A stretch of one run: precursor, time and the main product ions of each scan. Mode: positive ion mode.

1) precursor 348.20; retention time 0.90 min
strong (>30%): 285.2956 330.2357 331.1525
medium (5-30%): 109.1382 124.9199 163.0185 251.1952 256.8896 269.2499 271.2316 284.3427 291.0642 303.0496 313.0635

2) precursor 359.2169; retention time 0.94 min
strong (>30%): 251.1276 341.2615 342.2446
medium (5-30%): 165.1383 173.1491 201.0910 211.0358 263.2737 284.9817 299.8353 300.9499 303.3089 314.3424 327.3425

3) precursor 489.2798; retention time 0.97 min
strong (>30%): 401.0648 471.1149 472.3235
medium (5-30%): 316.1573 357.3575 359.1866 369.2758 426.4252 428.9851 431.1021 433.2324 445.0405 453.3361 454.4383

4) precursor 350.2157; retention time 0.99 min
strong (>30%): 276.0429 315.2594 332.1226 333.1060
medium (5-30%): 96.0928 123.1470 167.0782 218.2108 239.1238 251.1485 287.0897 289.1283 306.2980 318.3040

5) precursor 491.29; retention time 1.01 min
strong (>30%): 428.4318 431.1981 473.2894 474.2018
medium (5-30%): 276.8642 285.2860 315.0734 361.2440 416.3005 433.4887 445.9328 447.2276 455.0323 456.4211

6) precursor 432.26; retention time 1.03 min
strong (>30%): 415.2545
medium (5-30%): 97.0493 111.0888 127.0561 153.0156 169.1414 171.0605 269.2076 351.1672 369.2749 381.2142 387.2475 397.2759 414.4216

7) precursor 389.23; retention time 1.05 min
strong (>30%): 371.1673 372.1570
medium (5-30%): 170.1383 269.2034 301.3072 306.2005 327.0534 328.9303 331.0112 333.2156 346.0218 347.2004 354.0764 356.9792

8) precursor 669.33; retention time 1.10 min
strong (>30%): 295.1851 652.3571
medium (5-30%): 277.1555 340.1000 484.4942 539.2733 609.2688 633.5323 651.3947
weak (<5%): 165.2156 477.0424 553.2661 606.5054 625.0316

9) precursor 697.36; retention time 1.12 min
strong (>30%): 323.3260 680.4362
medium (5-30%): 305.2988 340.1646 421.0949 493.1639 579.2603 593.3353 595.3627 597.5027 609.6257 637.0259 678.4986 679.3207

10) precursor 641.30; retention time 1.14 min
strong (>30%): 267.1869 340.0729 624.1524
medium (5-30%): 251.0909 321.0806 351.0911 452.8741 456.7157 511.2638 543.3368 553.0659 557.0750 581.1441 623.0715

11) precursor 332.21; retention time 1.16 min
strong (>30%): 287.2050 314.1562 315.1462
medium (5-30%): 113.0434 185.2359 202.1906 241.2682 243.0395 255.1044 269.2429 288.2763 289.1234 290.8474 297.1340

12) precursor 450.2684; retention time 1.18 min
strong (>30%): 415.2195 432.3928 433.2892
medium (5-30%): 99.0943 123.0886 141.1871 157.0488 243.1548 271.2008 369.1723 387.3288 390.3148 405.2772 406.8938

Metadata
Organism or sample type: Homo sapiens
Mass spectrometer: LTQ Orbitrap Velos
Sample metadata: material: primary human microvascular endothelial cells; extract: MPLEx chloroform phase (lipids); treatment: mock infection; time: 24 h; method: lipidomics, positive mode, HSS T3 column, LTQ Orbitrap Velos
Data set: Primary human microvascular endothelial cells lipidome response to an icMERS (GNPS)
